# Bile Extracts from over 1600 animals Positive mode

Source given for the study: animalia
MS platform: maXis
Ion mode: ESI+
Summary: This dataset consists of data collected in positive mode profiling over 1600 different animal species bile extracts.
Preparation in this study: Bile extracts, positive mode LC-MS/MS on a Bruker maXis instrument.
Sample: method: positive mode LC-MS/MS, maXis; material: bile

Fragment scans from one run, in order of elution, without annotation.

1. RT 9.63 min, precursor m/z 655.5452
peak_mz = { 158.9694, 226.9505, 585.4523, 586.4713, 587.4715, 652.5179, 653.2918, 653.3383, 653.3844, 653.5056, 655.5427 };
RelativeIntensity = { 22, 20, 57, 25, 26, 20, 29, 27, 64, 999, 749 };

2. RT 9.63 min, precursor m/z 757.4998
peak_mz = { 107.0924, 120.9711, 146.9843, 184.0739, 216.9242, 226.9115, 226.9555, 236.2431, 264.2675, 265.2553, 282.2821, 373.2201, 558.5449, 621.4791, 689.3908, 689.5143, 690.3997, 690.5162, 691.4139, 691.4970, 754.5671, 755.5103 };
RelativeIntensity = { 35, 39, 32, 290, 48, 31, 55, 33, 212, 38, 47, 32, 39, 33, 129, 999, 39, 527, 37, 136, 35, 33 };

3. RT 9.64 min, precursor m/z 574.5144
peak_mz = { 184.9036, 271.2264, 574.5116 };
RelativeIntensity = { 12, 12, 999 };

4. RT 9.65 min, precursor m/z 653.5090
peak_mz = { 132.1035, 265.2503, 282.2507, 385.1983, 501.3372, 585.4421, 586.4543, 586.5353, 587.4220, 587.4552, 651.3629, 651.4316, 651.4831, 653.5107 };
RelativeIntensity = { 16, 18, 18, 16, 16, 23, 30, 36, 23, 19, 19, 20, 52, 999 };

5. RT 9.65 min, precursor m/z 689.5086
peak_mz = { 158.9652, 173.1602, 184.0699, 202.1745, 216.9317, 226.9481, 339.2885, 343.2050, 351.2282, 473.3347, 559.3658, 560.4954, 562.5269, 574.4984, 577.3819, 621.4619, 622.5147, 686.3799, 686.4370, 686.5399, 687.4277, 689.5093 };
RelativeIntensity = { 104, 55, 88, 50, 50, 124, 97, 49, 77, 49, 49, 92, 70, 63, 53, 57, 56, 51, 165, 146, 131, 999 };

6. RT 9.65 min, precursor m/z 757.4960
peak_mz = { 146.9114, 184.0431, 184.0748, 216.9228, 218.9119, 226.9533, 264.2349, 264.2697, 265.2610, 340.3004, 351.2106, 560.4924, 576.5412, 576.5771, 689.3087, 689.5095, 690.3636, 690.4195, 690.5168, 691.4493, 691.5111, 692.5109 };
RelativeIntensity = { 41, 42, 407, 115, 47, 131, 65, 156, 47, 45, 56, 49, 44, 51, 42, 999, 59, 83, 589, 41, 151, 59 };

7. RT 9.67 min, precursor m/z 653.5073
peak_mz = { 95.0788, 95.0997, 132.9932, 135.1208, 200.9549, 314.9895, 349.2707, 586.5138, 587.4427, 651.4889, 651.5279, 651.5880, 653.5103 };
RelativeIntensity = { 25, 28, 24, 28, 32, 34, 25, 65, 58, 50, 64, 25, 999 };

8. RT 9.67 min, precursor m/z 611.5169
peak_mz = { 158.9755, 200.9570, 336.9164, 341.1515, 341.2090, 342.2101, 609.4547, 611.5198 };
RelativeIntensity = { 12, 115, 18, 19, 75, 28, 55, 999 };

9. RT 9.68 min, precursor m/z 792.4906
peak_mz = { 146.9861, 167.9834, 184.0749, 185.9892, 265.2524, 308.2898, 339.2874, 542.4927, 543.4824, 649.5202, 650.5267, 651.4753, 651.5278, 666.4731, 667.4240, 667.4880, 725.5491, 726.5235, 726.5685, 727.5449, 789.5464, 792.4941 };
RelativeIntensity = { 136, 245, 137, 111, 107, 54, 54, 402, 165, 489, 192, 53, 69, 403, 104, 200, 341, 144, 138, 52, 60, 999 };

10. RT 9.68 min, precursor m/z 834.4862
peak_mz = { 158.9671, 167.9855, 184.0718, 185.0781, 185.9923, 216.9244, 226.9486, 373.2063, 441.2348, 487.2222, 506.2312, 530.2369, 552.2321, 766.3824, 766.4595, 767.4700, 768.4962, 778.5735, 831.6226, 831.6456, 832.6374, 834.4953 };
RelativeIntensity = { 221, 85, 432, 104, 158, 170, 489, 93, 160, 108, 71, 92, 236, 81, 458, 178, 142, 82, 67, 79, 100, 999 };

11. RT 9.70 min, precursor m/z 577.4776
peak_mz = { 142.9392, 164.9264, 226.9556, 236.2206, 236.2420, 237.2384, 250.2487, 262.2503, 265.2710, 574.3868, 574.4977, 575.5135, 577.4800 };
RelativeIntensity = { 48, 62, 23, 33, 25, 26, 32, 83, 42, 41, 253, 203, 999 };

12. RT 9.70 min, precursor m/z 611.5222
peak_mz = { 128.9477, 134.9983, 200.9536, 226.9513, 243.0550, 283.2639, 294.9316, 336.9271, 341.2090, 342.2094, 609.4769, 611.5210 };
RelativeIntensity = { 20, 21, 124, 33, 15, 32, 15, 15, 49, 21, 33, 999 };

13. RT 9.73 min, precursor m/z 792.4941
peak_mz = { 146.9844, 167.9819, 184.0747, 185.9950, 226.9454, 265.2525, 385.2691, 542.4811, 543.4904, 649.5175, 650.5174, 651.4655, 651.5344, 666.4830, 667.4537, 725.4675, 725.5530, 726.4911, 726.5635, 749.4572, 790.5339, 792.4928 };
RelativeIntensity = { 102, 326, 125, 207, 118, 111, 74, 357, 77, 609, 320, 68, 114, 488, 126, 67, 308, 108, 134, 82, 82, 999 };

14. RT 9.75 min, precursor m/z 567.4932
peak_mz = { 158.9316, 158.9667, 226.9527, 228.9617, 264.2599, 283.2644, 284.2574, 284.2989, 285.3029, 298.3462, 311.3043, 312.3163, 399.3040, 551.1388, 564.4299, 565.4145, 565.4857, 567.4891 };
RelativeIntensity = { 28, 153, 149, 17, 18, 21, 12, 28, 15, 12, 30, 16, 25, 13, 18, 14, 60, 999 };

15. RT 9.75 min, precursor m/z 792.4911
peak_mz = { 146.9876, 167.9823, 184.0763, 185.9898, 201.1636, 265.2349, 265.2554, 542.4888, 543.4941, 649.4180, 649.5222, 650.5184, 665.5049, 666.3885, 666.4864, 667.4534, 667.4939, 725.4769, 725.5528, 726.5632, 749.4493, 792.4921 };
RelativeIntensity = { 174, 228, 224, 210, 80, 74, 91, 472, 139, 64, 507, 259, 236, 87, 498, 123, 213, 86, 301, 142, 70, 999 };

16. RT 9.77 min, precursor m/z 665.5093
peak_mz = { 135.0100, 142.9483, 158.9644, 200.9493, 226.9534, 311.2806, 312.2921, 313.2729, 335.2582, 373.2249, 495.2717, 600.5322, 601.4356, 601.5200, 663.4600, 665.5110 };
RelativeIntensity = { 36, 38, 94, 48, 114, 118, 47, 55, 47, 49, 37, 114, 37, 58, 60, 999 };

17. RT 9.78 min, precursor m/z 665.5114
peak_mz = { 133.0894, 149.1002, 158.9364, 158.9647, 226.9543, 294.9461, 311.2899, 313.2744, 402.1833, 440.1966, 600.5291, 662.4562, 663.4813, 663.5215, 665.5078 };
RelativeIntensity = { 47, 40, 40, 82, 157, 43, 178, 47, 53, 43, 96, 57, 59, 57, 999 };

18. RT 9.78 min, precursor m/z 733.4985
peak_mz = { 175.1026, 177.0068, 184.0795, 185.0796, 226.9531, 258.9126, 313.2809, 327.2316, 349.2138, 401.2671, 600.5318, 601.4518, 663.5013, 665.3719, 665.5101, 666.5113, 667.3466, 667.5189, 668.5193, 689.4373, 729.4322, 731.5339 };
RelativeIntensity = { 21, 21, 28, 25, 56, 20, 22, 44, 30, 21, 28, 21, 56, 41, 999, 460, 21, 139, 25, 25, 24, 20 };

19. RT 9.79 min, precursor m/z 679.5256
peak_mz = { 134.9947, 177.1245, 184.0784, 185.0812, 200.9572, 204.9927, 216.9153, 226.9566, 439.1989, 495.2324, 495.2684, 551.3048, 551.3400, 552.3011, 607.3972, 608.3791, 642.9432, 663.4509, 676.5654, 677.4535, 677.5067, 679.5278 };
RelativeIntensity = { 51, 35, 131, 37, 122, 30, 49, 82, 63, 47, 56, 64, 46, 40, 52, 39, 29, 53, 36, 32, 41, 999 };

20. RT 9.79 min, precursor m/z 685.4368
peak_mz = { 685.4333, 685.5801 };
RelativeIntensity = { 999, 6 };

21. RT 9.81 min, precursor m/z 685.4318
peak_mz = { 685.4316 };
RelativeIntensity = { 999 };

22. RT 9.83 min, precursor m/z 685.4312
peak_mz = { 685.4315 };
RelativeIntensity = { 999 };

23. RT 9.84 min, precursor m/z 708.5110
peak_mz = { 184.0463, 184.0762, 185.0804, 439.1999, 495.2657, 496.2562, 551.2470, 551.3248, 552.3248, 607.2736, 607.3890, 608.3947, 639.4618, 639.4996, 640.4469, 640.4991, 663.3705, 663.4468, 664.4593, 705.5358, 706.4782, 706.5433 };
RelativeIntensity = { 107, 869, 349, 173, 944, 238, 103, 984, 386, 112, 999, 371, 148, 197, 132, 118, 92, 337, 245, 258, 114, 201 };

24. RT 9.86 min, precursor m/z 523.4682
peak_mz = { 252.8792, 419.2951, 483.9570, 523.4645 };
RelativeIntensity = { 42, 18, 20, 999 };

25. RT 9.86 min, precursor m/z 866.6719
peak_mz = { 146.9908, 158.9657, 184.0621, 201.0752, 204.0606, 204.1118, 205.1321, 206.1862, 226.9567, 502.3188, 542.4944, 543.4714, 665.5161, 667.4664, 667.5175, 741.4321, 794.4418, 794.4978, 794.5789, 802.5115, 808.4765, 866.6698 };
RelativeIntensity = { 21, 137, 23, 17, 26, 16, 23, 19, 68, 21, 19, 42, 33, 31, 16, 16, 16, 20, 21, 21, 17, 999 };

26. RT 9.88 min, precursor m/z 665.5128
peak_mz = { 200.9605, 226.9513, 227.1447, 276.1858, 298.1682, 311.2939, 340.2991, 383.1471, 439.2006, 440.2057, 495.2641, 496.2172, 496.2613, 551.2746, 551.3232, 552.3337, 553.7562, 600.5385, 607.3843, 663.4648, 663.5618, 665.5193 };
RelativeIntensity = { 107, 217, 94, 115, 94, 132, 171, 117, 236, 284, 738, 140, 447, 147, 412, 232, 122, 135, 217, 137, 119, 999 };

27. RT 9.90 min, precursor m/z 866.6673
peak_mz = { 146.9773, 158.9673, 176.0718, 184.0509, 184.0809, 198.1216, 201.1104, 206.8954, 220.0403, 226.8915, 226.9571, 369.2509, 472.9146, 542.5044, 543.4835, 665.5027, 667.4550, 685.4210, 726.5947, 728.5541, 802.5454, 866.6778 };
RelativeIntensity = { 31, 75, 29, 29, 35, 31, 33, 47, 29, 32, 160, 28, 30, 36, 32, 29, 28, 44, 50, 35, 35, 999 };

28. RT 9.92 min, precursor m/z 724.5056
peak_mz = { 146.9844, 542.4903, 543.4529, 543.4962, 588.5295, 589.5355, 590.5269, 666.4821, 667.4858, 685.4364, 686.4375, 687.4476 };
RelativeIntensity = { 35, 157, 31, 38, 477, 221, 34, 76, 41, 999, 371, 55 };

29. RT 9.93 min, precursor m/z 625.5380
peak_mz = { 158.9697, 169.0523, 216.9227, 226.9512, 284.0977, 287.1576, 311.2966, 340.3521, 341.3243, 341.3563, 393.9781, 455.9903, 477.9777, 540.0082, 560.4885, 588.5169, 622.0216, 623.0375, 623.4633, 623.5078, 624.0200, 625.5338 };
RelativeIntensity = { 27, 11, 24, 34, 13, 10, 36, 31, 11, 15, 42, 13, 22, 30, 20, 19, 185, 46, 17, 36, 16, 999 };

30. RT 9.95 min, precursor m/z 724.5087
peak_mz = { 146.9852, 359.2589, 542.4882, 543.4897, 588.5327, 589.4508, 589.5335, 590.5374, 666.4849, 667.4849, 685.4347, 686.4368, 687.4529 };
RelativeIntensity = { 61, 33, 148, 55, 537, 27, 204, 57, 86, 38, 999, 291, 61 };

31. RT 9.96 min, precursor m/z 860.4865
peak_mz = { 158.9678, 167.9829, 184.0774, 198.1304, 226.9509, 227.9561, 294.9403, 542.4777, 543.4915, 588.5320, 589.5338, 666.4816, 667.4858, 725.5146, 725.5630, 726.4808, 726.5416, 792.3394, 792.5002, 793.4264, 793.5012, 794.5084 };
RelativeIntensity = { 402, 51, 38, 53, 999, 43, 68, 94, 57, 183, 68, 154, 60, 50, 88, 33, 74, 36, 289, 47, 145, 40 };

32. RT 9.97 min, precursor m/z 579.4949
peak_mz = { 133.0821, 164.9348, 399.3094, 577.5023, 579.4954 };
RelativeIntensity = { 22, 25, 24, 23, 999 };

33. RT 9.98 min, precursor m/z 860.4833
peak_mz = { 146.9869, 158.9662, 167.9805, 226.9530, 259.0720, 294.9307, 542.4451, 542.4896, 543.4756, 588.5322, 589.5392, 666.4842, 667.4764, 667.6926, 725.4810, 725.5602, 726.5665, 727.5598, 792.3931, 792.4981, 793.5031, 794.5073 };
RelativeIntensity = { 58, 322, 67, 999, 32, 38, 42, 142, 43, 173, 62, 157, 105, 31, 47, 185, 93, 32, 64, 365, 182, 45 };

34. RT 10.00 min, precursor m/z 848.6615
peak_mz = { 146.9893, 158.9481, 158.9633, 216.9274, 226.9259, 226.9496, 282.2743, 404.9163, 528.2385, 542.4883, 543.4891, 588.5254, 614.5250, 666.4937, 669.4808, 725.5604, 778.6411, 792.4704, 793.4919, 846.5798, 846.6699, 848.6589 };
RelativeIntensity = { 24, 12, 17, 32, 14, 31, 12, 11, 12, 16, 15, 26, 12, 12, 20, 15, 10, 13, 21, 10, 16, 999 };

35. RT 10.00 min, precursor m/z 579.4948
peak_mz = { 164.9294, 243.0964, 264.2701, 386.2849, 577.4046, 577.4821, 579.4938 };
RelativeIntensity = { 26, 23, 24, 24, 28, 54, 999 };

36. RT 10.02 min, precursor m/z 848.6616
peak_mz = { 135.0083, 158.9663, 184.0760, 188.1703, 216.9243, 226.9521, 484.3021, 588.5352, 614.5584, 669.4925, 686.6270, 717.5408, 725.5573, 777.5269, 784.4619, 784.5015, 792.4592, 792.5053, 793.4894, 844.6514, 846.6749, 848.6602 };
RelativeIntensity = { 5, 12, 5, 6, 11, 10, 9, 7, 6, 8, 7, 9, 7, 5, 9, 9, 9, 17, 8, 6, 7, 999 };

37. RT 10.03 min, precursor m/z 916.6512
peak_mz = { 158.9650, 216.9279, 226.9555, 725.5508, 792.5024, 848.4951, 848.6621, 849.6675, 850.6681, 851.6245, 851.6816, 870.6470, 871.6285 };
RelativeIntensity = { 24, 25, 83, 30, 28, 43, 999, 499, 196, 23, 49, 36, 30 };

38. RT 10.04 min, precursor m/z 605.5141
peak_mz = { 159.1432, 200.9541, 226.9573, 603.4213, 603.4915, 605.5124 };
RelativeIntensity = { 47, 105, 113, 53, 79, 999 };

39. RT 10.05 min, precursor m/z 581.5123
peak_mz = { 158.8979, 243.9452, 262.8770, 297.9936, 355.2784, 579.3643, 579.4998, 581.5109 };
RelativeIntensity = { 12, 19, 15, 11, 23, 11, 175, 999 };

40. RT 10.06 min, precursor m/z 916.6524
peak_mz = { 226.9573, 792.4771, 848.6638, 849.4177, 849.5099, 849.6639, 850.5073, 850.6661, 851.6724, 870.5663, 870.6396 };
RelativeIntensity = { 32, 39, 999, 20, 44, 466, 31, 186, 41, 24, 42 };

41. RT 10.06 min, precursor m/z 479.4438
peak_mz = { 204.9867, 216.9226, 226.9557, 477.3024, 479.4441 };
RelativeIntensity = { 55, 58, 62, 54, 999 };

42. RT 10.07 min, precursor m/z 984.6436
peak_mz = { 158.9711, 216.9218, 226.9518, 352.8977, 437.1856, 646.7678, 784.5008, 792.4426, 848.4606, 848.6630, 849.5089, 849.6625, 850.5914, 850.6684, 851.6812 };
RelativeIntensity = { 58, 33, 123, 26, 23, 29, 26, 23, 32, 999, 37, 445, 26, 132, 27 };

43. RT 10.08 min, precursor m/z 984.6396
peak_mz = { 158.9666, 216.9190, 218.9160, 226.9538, 421.1996, 588.5345, 699.4385, 725.5653, 731.8185, 784.4851, 792.4765, 836.5141, 848.3184, 848.4674, 848.6649, 849.4842, 849.6673, 850.5601, 850.6694, 851.6851, 870.6271 };
RelativeIntensity = { 65, 44, 27, 81, 22, 27, 22, 49, 22, 20, 38, 20, 30, 62, 999, 59, 649, 36, 239, 72, 27 };

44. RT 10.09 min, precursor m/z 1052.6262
peak_mz = { 158.9669, 216.9105, 226.9301, 226.9520, 243.9494, 294.9518, 490.3430, 615.5461, 725.5449, 792.5017, 793.4962, 848.6574, 849.5424, 849.6635, 850.5416, 850.6480, 850.7076, 851.6663, 870.5878, 870.6436, 871.6389, 872.6426 };
RelativeIntensity = { 92, 51, 84, 266, 39, 39, 41, 46, 51, 75, 93, 999, 70, 649, 41, 155, 51, 74, 56, 113, 126, 43 };

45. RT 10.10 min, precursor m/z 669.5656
peak_mz = { 158.9688, 218.9148, 226.9582, 252.2870, 301.2058, 303.1811, 311.2997, 355.2801, 356.2829, 399.2956, 485.3685, 603.4370, 603.4987, 604.4994, 666.5910, 667.4107, 667.4963, 667.5657, 669.5618 };
RelativeIntensity = { 42, 33, 80, 37, 38, 39, 66, 45, 55, 50, 37, 49, 127, 72, 82, 41, 72, 63, 999 };

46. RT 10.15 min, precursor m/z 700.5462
peak_mz = { 125.0051, 146.9845, 158.9680, 184.0758, 185.0771, 226.9546, 294.9459, 629.5038, 632.5569, 633.4340, 633.5645, 634.5633, 635.5726, 654.5471, 700.5412 };
RelativeIntensity = { 24, 29, 42, 999, 34, 208, 26, 47, 598, 35, 333, 139, 29, 25, 22 };

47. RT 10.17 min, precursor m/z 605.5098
peak_mz = { 129.0538, 200.9503, 267.0904, 327.1949, 471.0247, 602.5436, 603.4160, 603.4684, 605.5126 };
RelativeIntensity = { 25, 109, 24, 26, 32, 98, 23, 38, 999 };

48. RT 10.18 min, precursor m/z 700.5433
peak_mz = { 125.0039, 146.9843, 158.9695, 184.0751, 184.1382, 185.0808, 226.8777, 226.9543, 227.9571, 358.9197, 362.9218, 629.5037, 630.5176, 631.5167, 632.5588, 633.5610, 634.5613 };
RelativeIntensity = { 57, 29, 91, 999, 20, 24, 20, 398, 25, 20, 29, 31, 38, 27, 559, 213, 107 };

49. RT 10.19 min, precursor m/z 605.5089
peak_mz = { 128.9444, 135.1235, 158.9669, 200.9492, 238.2534, 324.8922, 336.8962, 365.3623, 538.6074, 602.5443, 603.4524, 603.5491, 605.5090 };
RelativeIntensity = { 21, 20, 33, 87, 23, 19, 20, 20, 21, 95, 29, 93, 999 };

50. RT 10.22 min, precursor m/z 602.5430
peak_mz = { 160.1088, 226.9493, 602.5469 };
RelativeIntensity = { 26, 24, 999 };

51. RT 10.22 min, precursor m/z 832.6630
peak_mz = { 158.9641, 167.9833, 184.0734, 185.9957, 216.9254, 226.9557, 264.2677, 267.0734, 279.2718, 373.2121, 422.8746, 552.2318, 628.5953, 693.4620, 693.5262, 693.5552, 694.4945, 694.5406, 766.4523, 767.4658, 829.6591, 832.6612 };
RelativeIntensity = { 97, 90, 346, 64, 78, 191, 56, 45, 45, 113, 52, 49, 53, 45, 92, 105, 90, 84, 290, 180, 66, 999 };

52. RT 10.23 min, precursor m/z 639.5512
peak_mz = { 159.9813, 226.9499, 231.0635, 283.2668, 302.2018, 311.2953, 637.5139, 637.5495, 639.5491 };
RelativeIntensity = { 39, 66, 36, 50, 35, 41, 44, 35, 999 };

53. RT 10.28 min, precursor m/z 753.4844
peak_mz = { 105.0806, 184.0767, 216.9241, 226.9488, 319.1514, 392.2805, 417.2493, 615.4803, 616.5760, 617.2625, 617.3286, 617.4111, 617.5123, 618.3365, 618.4029, 618.5175, 619.5097, 619.6213, 683.5857, 687.6240, 751.5291, 751.6055 };
RelativeIntensity = { 29, 261, 30, 44, 34, 30, 25, 35, 38, 24, 51, 83, 999, 33, 30, 334, 93, 25, 53, 24, 27, 24 };

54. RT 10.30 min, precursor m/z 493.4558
peak_mz = { 158.9712, 493.4575 };
RelativeIntensity = { 31, 999 };

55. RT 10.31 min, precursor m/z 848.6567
peak_mz = { 95.0849, 158.9445, 158.9667, 161.0166, 184.0627, 200.9522, 226.9547, 279.0886, 297.0902, 484.3143, 561.3576, 594.4759, 643.5365, 669.4820, 780.4970, 784.4683, 792.4890, 793.4672, 845.6067, 846.5286, 846.6003, 848.6574 };
RelativeIntensity = { 49, 37, 222, 47, 41, 47, 211, 102, 109, 55, 44, 34, 73, 32, 36, 70, 73, 62, 295, 47, 286, 999 };

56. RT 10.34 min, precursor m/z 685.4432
peak_mz = { 158.9656, 169.0424, 218.9127, 225.0466, 226.9571, 239.1005, 285.0145, 299.0590, 359.0311, 361.0200, 429.0732, 430.0935, 431.0723, 615.5607, 617.0283, 617.4011, 617.5046, 618.5136, 619.4783, 619.5219, 683.5789, 685.4391 };
RelativeIntensity = { 83, 40, 51, 90, 110, 53, 41, 66, 76, 87, 45, 62, 55, 44, 38, 61, 715, 390, 48, 77, 668, 999 };

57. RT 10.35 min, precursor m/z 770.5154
peak_mz = { 120.9690, 146.0018, 158.9605, 164.0129, 226.9156, 226.9546, 362.9263, 399.2147, 401.2303, 402.2242, 461.2006, 487.2309, 607.5038, 629.4924, 630.4742, 632.5499, 643.5281, 704.6102, 727.4293, 727.4760, 728.4673, 766.4644 };
RelativeIntensity = { 421, 144, 198, 991, 155, 999, 161, 107, 529, 131, 272, 105, 112, 472, 126, 114, 177, 118, 270, 635, 433, 163 };

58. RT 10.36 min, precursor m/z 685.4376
peak_mz = { 225.0252, 225.0586, 239.0944, 299.0609, 336.1997, 355.0302, 359.0343, 360.0108, 361.0332, 429.0902, 430.0939, 433.0312, 617.4043, 617.5045, 618.3762, 618.5213, 619.4457, 619.5123, 683.3528, 683.4219, 683.5710, 685.4359 };
RelativeIntensity = { 40, 58, 94, 56, 38, 39, 118, 39, 46, 102, 48, 37, 97, 956, 37, 499, 59, 103, 38, 64, 670, 999 };

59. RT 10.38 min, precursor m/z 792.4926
peak_mz = { 146.9869, 158.9692, 167.9809, 184.0780, 185.9866, 542.4905, 543.4565, 543.5001, 647.4888, 648.4672, 648.5058, 649.5056, 650.5142, 666.4850, 667.4808, 668.4918, 725.4757, 725.5239, 725.5598, 726.5637, 749.4549, 792.4919 };
RelativeIntensity = { 138, 156, 200, 260, 135, 530, 139, 129, 104, 101, 84, 319, 252, 498, 109, 87, 91, 238, 288, 115, 89, 999 };

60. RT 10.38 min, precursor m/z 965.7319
peak_mz = { 158.9697, 167.9813, 178.0906, 184.9001, 218.9258, 226.9530, 310.2630, 354.9361, 362.9380, 420.8784, 430.8940, 765.3975, 767.5005, 810.4913, 832.6591, 833.6528, 834.2598, 834.5038, 963.6909, 965.7278 };
RelativeIntensity = { 98, 46, 49, 45, 48, 424, 55, 43, 47, 40, 46, 43, 61, 40, 54, 43, 42, 121, 40, 999 };

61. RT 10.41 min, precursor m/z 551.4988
peak_mz = { 140.9798, 549.4357, 551.4926 };
RelativeIntensity = { 21, 21, 999 };

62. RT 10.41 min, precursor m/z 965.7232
peak_mz = { 158.9681, 216.9212, 218.9035, 226.9428, 352.8724, 374.1429, 420.8763, 488.8407, 666.5037, 766.4742, 767.4212, 793.4410, 832.6555, 834.3425, 834.5043, 835.5115, 965.7249 };
RelativeIntensity = { 48, 140, 67, 230, 54, 47, 45, 52, 59, 85, 57, 54, 79, 47, 90, 58, 999 };

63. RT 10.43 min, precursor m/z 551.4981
peak_mz = { 266.2596, 551.4935 };
RelativeIntensity = { 23, 999 };
